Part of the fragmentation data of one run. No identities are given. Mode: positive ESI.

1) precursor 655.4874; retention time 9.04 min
strong (>30%): 655.491
medium (5-30%): 109.105 121.103 125.097 157.087 175.149 177.164 201.162 203.111 241.184 305.248 319.226 320.231 337.270 343.270 365.194 486.336 486.370 637.076 652.549 653.438 653.507

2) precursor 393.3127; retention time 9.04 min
strong (>30%): 268.179 269.188 393.311
medium (5-30%): 121.051 145.110 149.024 153.074 165.157 173.012 183.120 195.109 199.045 224.143 226.172 230.155 247.055 253.136 253.167 277.213 296.199 322.237 349.260

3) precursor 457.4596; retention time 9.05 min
strong (>30%): 95.084 109.112 123.113 231.138
medium (5-30%): 97.000 97.103 109.099 113.067 123.086 137.130 147.122 149.096 163.100 188.073 188.124 189.122 193.109 203.134 216.121 217.112 403.423 404.414

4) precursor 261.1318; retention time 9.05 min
strong (>30%): 261.128
medium (5-30%): 95.067 98.093 135.100 142.077 177.157 181.075 201.156 202.856 215.135 240.860 259.111 259.176
weak (<5%): 176.083

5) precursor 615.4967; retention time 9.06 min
strong (>30%): 95.090 119.091 123.087 123.119 133.111 149.137 168.095 169.085 186.106 200.173 201.135 204.130 215.154 263.246 281.097 289.186 313.198 335.246 407.302 566.475 599.486 613.481

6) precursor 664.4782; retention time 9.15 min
strong (>30%): 334.200 441.229 552.345 553.348 662.486 664.477
medium (5-30%): 147.085 191.174 206.126 235.128 235.153 255.212 262.162 278.133 306.130 336.236 380.206 418.252 440.224 508.348 553.266 622.028

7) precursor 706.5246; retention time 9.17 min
strong (>30%): 594.391 706.515
medium (5-30%): 197.173 225.054 251.238 279.229 288.127 306.139 347.187 372.255 394.314 408.356 437.289 438.279 464.287 482.277 497.359 595.384 595.411 596.404 649.506 704.597

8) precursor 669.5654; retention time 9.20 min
strong (>30%): 95.085 107.088 121.104 163.150 181.163 191.179 199.168 209.191 389.339 407.350 435.379 575.494
medium (5-30%): 97.107 145.099 177.094 181.142 227.200 361.311 371.323 408.359 425.362 667.482

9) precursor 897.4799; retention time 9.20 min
strong (>30%): 415.183 563.231 564.238 619.291 675.347
medium (5-30%): 107.049 149.058 163.116 217.105 237.131 311.103 416.190 461.270 471.247 473.281 522.293 620.296 676.337 676.497 712.269 731.414 895.082

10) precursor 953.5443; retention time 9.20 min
strong (>30%): 415.182 563.229 564.231 619.307 620.295 675.355 729.287 731.416
medium (5-30%): 152.082 163.113 173.085 217.108 274.182 621.286 643.242 676.356 677.353 730.336 732.411 879.557 903.399 951.619

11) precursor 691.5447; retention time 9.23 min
strong (>30%): 691.536
medium (5-30%): 114.100 131.087 141.097 145.099 203.112 239.165 265.162 284.186 304.125 381.279 391.261 402.736 404.244 416.068 575.502 591.522 633.427 662.485 678.649 688.483 689.471

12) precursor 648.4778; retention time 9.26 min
strong (>30%): 190.122 245.121 286.144 304.153 378.227 519.375
medium (5-30%): 226.122 227.106 240.138 241.138 258.149 276.169 287.151 322.164 350.158 406.220 462.286 463.285 519.355 536.359 645.433 645.487

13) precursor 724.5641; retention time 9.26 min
strong (>30%): 206.193 234.227 308.152 469.349 544.543
medium (5-30%): 146.073 194.200 206.134 207.194 290.140 302.221 314.286 315.149 319.232 336.176 373.245 409.016 544.517 544.583 545.520 545.562 721.483

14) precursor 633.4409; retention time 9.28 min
strong (>30%): 633.436
medium (5-30%): 133.107 157.102 172.089 189.165 213.130 223.060 257.289 274.104 289.222 328.215 349.222 394.339 477.303 521.314 522.310 523.314 523.362 523.399 551.364 631.401 631.491

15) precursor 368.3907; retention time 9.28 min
strong (>30%): 130.154 256.278 284.315 312.344 313.290 366.402
medium (5-30%): 131.165 159.163 166.977 182.190 200.213 213.881 228.094 257.259 261.085 284.274 285.347 313.346 326.328 349.207 365.255 366.346

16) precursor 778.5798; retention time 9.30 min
strong (>30%): 778.583
medium (5-30%): 184.074
weak (<5%): 165.094 166.060 191.144 233.169 236.055 300.073 300.269 301.910 341.203 353.189 389.247 463.303 479.108 495.299 496.336 715.526 766.018 769.437 775.530 776.522

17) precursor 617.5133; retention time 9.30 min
strong (>30%): 121.099 177.096 309.951 331.953 335.254 455.985 457.975 475.988 477.989 540.003 558.015 558.039 617.520
medium (5-30%): 95.071 107.087 109.101 265.254 288.245 332.263 393.980 487.381 543.494

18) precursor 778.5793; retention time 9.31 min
strong (>30%): 778.579
medium (5-30%): 184.073
weak (<5%): 119.090 125.002 149.080 173.121 183.202 184.042 187.133 190.100 191.174 203.171 208.009 220.111 321.137 432.048 496.327 558.135 597.495 598.507 599.527 632.452

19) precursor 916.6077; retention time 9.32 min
strong (>30%): 916.619
medium (5-30%): 135.121 167.090 253.190 255.090 278.160 300.265 332.176 354.258 360.223 378.165 378.196 381.269 431.275 554.010 569.355 606.263 677.628 745.485 749.491 856.607 914.534

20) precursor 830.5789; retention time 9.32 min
strong (>30%): 650.564 651.569 830.569
medium (5-30%): 99.073 107.087 124.072 207.136 221.068 225.112 277.206 306.162 312.245 321.115 334.157 462.284 575.360 653.595 668.581 770.530 770.576 828.173 828.569

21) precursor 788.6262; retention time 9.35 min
strong (>30%): 184.076 608.570
medium (5-30%): 163.149 185.079 195.002 211.098 262.261 280.266 280.306 281.270 298.285 315.254 317.280 354.125 609.573 626.552 626.602 785.515 785.560 786.507 786.557 786.602

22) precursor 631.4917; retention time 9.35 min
strong (>30%): 629.485 631.487
medium (5-30%): 150.138 157.128 170.131 176.161 177.165 183.147 209.123 214.082 283.224 319.242 337.276 353.283 371.204 411.361 429.264 454.363 523.278 534.257 565.458 629.523

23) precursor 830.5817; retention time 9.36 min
strong (>30%): 830.575
medium (5-30%): 132.100 166.147 173.143 219.175 263.176 270.146 295.114 313.270 315.300 316.144 316.168 334.155 334.186 335.168 340.123 387.244 534.289 626.565 770.555 771.563 828.622

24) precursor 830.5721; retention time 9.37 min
strong (>30%): 143.082 184.082 199.081 203.128 232.107 277.101 305.184 306.168 311.246 332.150 334.167 335.171 352.194 632.583 650.602 658.533 768.576 770.530 771.553 827.752 828.142 828.545

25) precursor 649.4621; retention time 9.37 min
strong (>30%): 213.081 286.149 647.456 649.458
medium (5-30%): 123.088 168.071 169.080 175.149 185.087 227.168 241.156 245.121 365.192 423.204 461.247 475.299 477.334 537.302 537.343 538.341 589.454 647.380

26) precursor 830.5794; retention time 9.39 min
strong (>30%): 830.578
medium (5-30%): 131.051 176.144 184.081 225.065 231.115 333.209 334.166 336.170 341.146 376.183 390.253 448.262 573.336 650.587 656.404 705.503 770.541 771.486 772.541 828.129 828.671

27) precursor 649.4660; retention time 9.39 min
strong (>30%): 647.452 649.466
medium (5-30%): 139.077 167.071 167.998 190.120 193.051 193.120 195.066 213.075 214.078 230.119 232.125 266.137 294.145 341.173 407.234 423.190 535.312 537.343 646.615 647.408

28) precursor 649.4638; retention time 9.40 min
strong (>30%): 213.075 537.333 647.437 649.469
medium (5-30%): 105.074 149.127 195.059 203.084 211.046 259.140 281.155 286.132 294.134 336.076 378.223 423.181 425.186 477.319 535.317 589.437 590.425 646.698

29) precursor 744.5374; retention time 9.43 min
strong (>30%): 744.542
medium (5-30%): 184.072 189.137 208.209 262.136 264.282 289.189 308.138 308.162 572.396 632.433 633.402 684.509 684.548 685.529 688.503 742.535 742.617
weak (<5%): 109.113 572.440 575.498 682.503

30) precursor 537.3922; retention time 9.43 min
strong (>30%): 505.369
medium (5-30%): 97.060 160.078 177.171 187.134 189.075 232.006 236.248 279.158 281.258 282.281 287.844 299.318 318.769 318.841 326.060 344.826 363.794 405.356 506.369 507.376 537.388

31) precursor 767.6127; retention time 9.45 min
strong (>30%): 308.152
medium (5-30%): 105.080 123.049 149.127 182.093 195.009 233.187 244.126 250.165 262.188 265.104 278.187 280.156 290.136 326.072 339.145 435.409 437.290 551.377 676.302 706.615 707.660

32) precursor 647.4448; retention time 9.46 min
strong (>30%): 211.061 535.308 647.454
medium (5-30%): 109.105 149.057 173.149 187.150 213.072 250.143 267.151 279.217 295.161 304.145 363.171 423.203 424.218 445.217 475.288 536.335 587.378 587.423 588.436

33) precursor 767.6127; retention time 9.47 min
strong (>30%): 184.065 280.157 308.145
medium (5-30%): 123.083 171.114 175.152 195.008 234.140 281.208 288.137 291.172 303.150 309.157 337.263 339.120 675.428 706.483 706.656 707.639 715.504 763.514 764.516

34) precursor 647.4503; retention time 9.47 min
strong (>30%): 175.108 211.066 406.198 475.308 535.298 587.426
medium (5-30%): 111.024 147.031 165.058 192.156 195.052 213.066 221.013 257.272 304.142 351.244 363.191 423.226 477.423 509.434 536.324 589.461

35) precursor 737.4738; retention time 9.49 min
strong (>30%): 99.084 147.116 184.071 193.090 203.114 208.145 234.197 308.161 335.222 371.165 407.354 409.310 417.252 420.289 437.789 540.024 566.513 575.422 593.555 599.473 649.430 735.474

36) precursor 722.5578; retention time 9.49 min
strong (>30%): 251.093 308.146
medium (5-30%): 120.063 161.060 190.084 205.091 207.102 218.143 228.088 234.138 235.137 244.140 262.136 280.152 292.128 298.287 306.109 306.134 309.151 603.535 702.582 720.549

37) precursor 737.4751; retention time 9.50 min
strong (>30%): 737.481
medium (5-30%): 133.094 137.141 177.004 220.206 306.153 308.159 309.151 309.176 310.143 326.137 338.258 452.973 457.377 463.284 558.555 575.417 599.483 599.536 637.440 735.415 735.467

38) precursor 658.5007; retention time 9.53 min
strong (>30%): 546.380 656.490 658.504
medium (5-30%): 175.158 189.172 405.350 432.246 434.266 544.366 545.345 545.382 547.385
weak (<5%): 97.109 109.100 147.127 174.132 177.171 219.145 227.181 233.241 388.175 642.849

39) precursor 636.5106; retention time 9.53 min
strong (>30%): 190.122 192.140 220.093 264.128 265.128
medium (5-30%): 107.047 109.082 121.060 150.087 163.106 179.064 192.110 193.145 201.170 209.119 216.106 236.114 237.099 252.133 262.113 264.081 515.407

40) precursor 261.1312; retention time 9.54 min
strong (>30%): 261.131
medium (5-30%): 138.093 158.072 164.094 167.073 183.087 247.898

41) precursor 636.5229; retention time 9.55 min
strong (>30%): 262.106 264.124
medium (5-30%): 124.007 150.088 163.109 164.117 165.130 168.104 190.122 192.139 193.144 209.121 218.115 220.097 220.129 226.110 236.128 239.126 254.142 263.119 265.132 634.545

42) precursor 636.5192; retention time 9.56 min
strong (>30%): 190.121 192.140 264.122
medium (5-30%): 150.094 150.124 163.111 165.129 175.120 181.131 218.123 220.140 236.124 237.113 254.134 262.116 264.214 265.124 282.136 341.304
weak (<5%): 121.095 193.138 310.294

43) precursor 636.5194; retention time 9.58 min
strong (>30%): 190.125 192.140 264.124
medium (5-30%): 150.093 151.100 163.111 164.121 191.127 217.105 218.120 234.116 236.125 245.250 265.125 339.283 577.494 633.492 634.490
weak (<5%): 153.106 165.135 280.118 310.311

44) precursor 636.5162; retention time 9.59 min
strong (>30%): 264.127
medium (5-30%): 107.052 123.115 150.134 163.113 190.123 191.124 192.141 199.152 202.171 207.066 211.146 218.131 236.130 237.136 339.280 429.283 521.331 633.462 633.509 634.405 634.489

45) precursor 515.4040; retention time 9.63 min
strong (>30%): 483.384 484.378
medium (5-30%): 147.115 163.021 175.148 179.015 189.129 190.148 193.118 219.108 363.806 378.229 391.248 433.846 475.454 482.456 483.227 483.445 484.332 485.379 502.402 513.542

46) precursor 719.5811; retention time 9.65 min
strong (>30%): 719.579
weak (<5%): 113.106 140.111 149.082 149.132 179.111 191.176 203.105 231.198 251.039 261.218 297.163 309.156 345.176 390.196 411.358 466.252 574.482 575.504 576.502 605.399 610.392

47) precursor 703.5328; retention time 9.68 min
strong (>30%): 177.089 265.176 337.245
medium (5-30%): 107.089 135.121 149.135 157.108 193.121 201.034 215.144 251.230 279.237 282.282 283.269 317.174 339.302 418.315 426.344 497.382 594.399 604.550 703.540

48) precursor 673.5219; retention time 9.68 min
strong (>30%): 177.091 193.118 337.236
medium (5-30%): 178.091 265.178 266.186 313.275 338.249 425.323 497.379 575.499 577.508
weak (<5%): 171.995 195.130 209.164 245.244 337.322 359.141 576.509 630.373 670.409 671.700

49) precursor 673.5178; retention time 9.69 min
strong (>30%): 177.088 193.120 337.229
medium (5-30%): 178.092 194.126 239.229 265.181 266.174 338.235 353.279 425.344 497.379 575.502 576.507
weak (<5%): 109.104 121.096 165.163 175.103 177.041 547.386 577.494 671.446

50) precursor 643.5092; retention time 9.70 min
strong (>30%): 177.089 193.122 337.232
medium (5-30%): 178.090 194.123 338.236 497.385 643.504
weak (<5%): 163.060 177.032 177.055 191.096 265.167 265.191 314.264 324.240 353.257 356.262 498.376 594.405 640.407 641.475

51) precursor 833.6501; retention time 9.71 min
strong (>30%): 210.089 214.897 239.002 263.228 269.193 307.158 321.300 333.135 344.160 375.195 462.987 473.161 500.101 575.482 600.445 657.508 672.610 729.500 777.507 817.650 831.549 831.999

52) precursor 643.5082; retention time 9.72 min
strong (>30%): 177.089 193.119 337.233
medium (5-30%): 178.087 209.152 338.239 497.382
weak (<5%): 109.100 150.086 165.091 179.104 194.120 249.141 265.185 314.283 339.250 353.249 353.278 409.280 498.389 586.481 640.472

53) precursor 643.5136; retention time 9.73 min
strong (>30%): 177.085 193.121
medium (5-30%): 178.093 194.114 265.171 337.231 339.236 497.368
weak (<5%): 123.088 139.079 179.113 225.090 273.092 280.230 294.099 299.268 338.242 360.236 366.175 411.356 460.800 641.619

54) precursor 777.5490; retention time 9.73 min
strong (>30%): 184.072 777.545
medium (5-30%): 107.089 151.137 175.147 215.109 215.172 263.221 297.069 327.121 369.248 383.360 391.156 432.241 521.286 522.308 522.485 551.247 615.522 713.482 763.649 775.555

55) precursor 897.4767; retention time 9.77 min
strong (>30%): 563.230 564.232 619.305 675.365
medium (5-30%): 107.052 163.116 178.127 205.128 219.169 220.185 398.168 415.176 471.244 563.124 565.225 620.252 620.302 620.633 621.292 675.243 676.348 731.416

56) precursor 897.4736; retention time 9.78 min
strong (>30%): 563.219 564.219 619.285 675.344
medium (5-30%): 149.065 163.056 205.103 273.121 415.166 416.161 417.176 471.234 565.234 620.228 620.291 621.318 676.348 676.386 677.427 729.281 731.404 767.334

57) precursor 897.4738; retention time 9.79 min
strong (>30%): 205.122 415.183 563.230 564.231 565.236 619.292 620.295 675.366
medium (5-30%): 107.051 163.119 220.174 457.191 471.244 472.249 621.333 675.276 676.294 676.377 677.337 711.285 767.354 880.467

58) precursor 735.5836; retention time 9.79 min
strong (>30%): 391.259 409.272
medium (5-30%): 164.117 233.125 279.132 297.145 298.151 363.272 381.287 392.222 392.266 393.267 427.286 521.397 522.418 571.303 599.495 651.531 732.414 735.595
weak (<5%): 163.112 251.142

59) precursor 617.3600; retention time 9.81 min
strong (>30%): 219.177 333.115
medium (5-30%): 106.075 118.075 158.017 215.050 219.250 220.179 261.233 279.098 291.103 332.994 336.129 337.117 351.125 415.983 434.200 477.992 517.194 540.002 570.297 615.591

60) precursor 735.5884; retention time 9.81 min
strong (>30%): 163.116 391.261
medium (5-30%): 164.103 233.131 234.127 279.138 281.129 297.150 324.199 324.320 391.192 392.246 392.274 409.270 427.315 450.287 521.401 522.366 539.427 600.508 651.542 732.426

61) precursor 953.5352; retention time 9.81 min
strong (>30%): 563.226 619.297 675.362
medium (5-30%): 107.052 149.062 163.089 163.110 218.126 220.113 315.139 415.181 416.183 564.236 565.257 620.314 676.349 677.357 731.419 732.419 733.433 767.358 881.512

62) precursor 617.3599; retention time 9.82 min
strong (>30%): 219.176
medium (5-30%): 149.059 173.063 179.071 191.174 203.147 220.184 231.086 285.150 313.279 321.137 333.117 335.099 339.293 351.128 354.957 363.237 475.187 477.269 540.014 559.018 615.585

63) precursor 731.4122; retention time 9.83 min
strong (>30%): 163.113 252.269
medium (5-30%): 108.055 139.034 161.140 173.142 230.162 231.045 231.096 264.264 269.226 277.143 279.134 280.266 338.262 391.264 538.439 546.217 563.255 569.305 693.697 713.697

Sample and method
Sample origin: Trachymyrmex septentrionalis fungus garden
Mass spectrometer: maXis
Material: fungus garden
Extract: dichloromethane-methanol 2:1
Latitude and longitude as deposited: 34.68 N, 78.60 W
Method: reverse phase C18, ESI positive, maXis Q-TOF
Data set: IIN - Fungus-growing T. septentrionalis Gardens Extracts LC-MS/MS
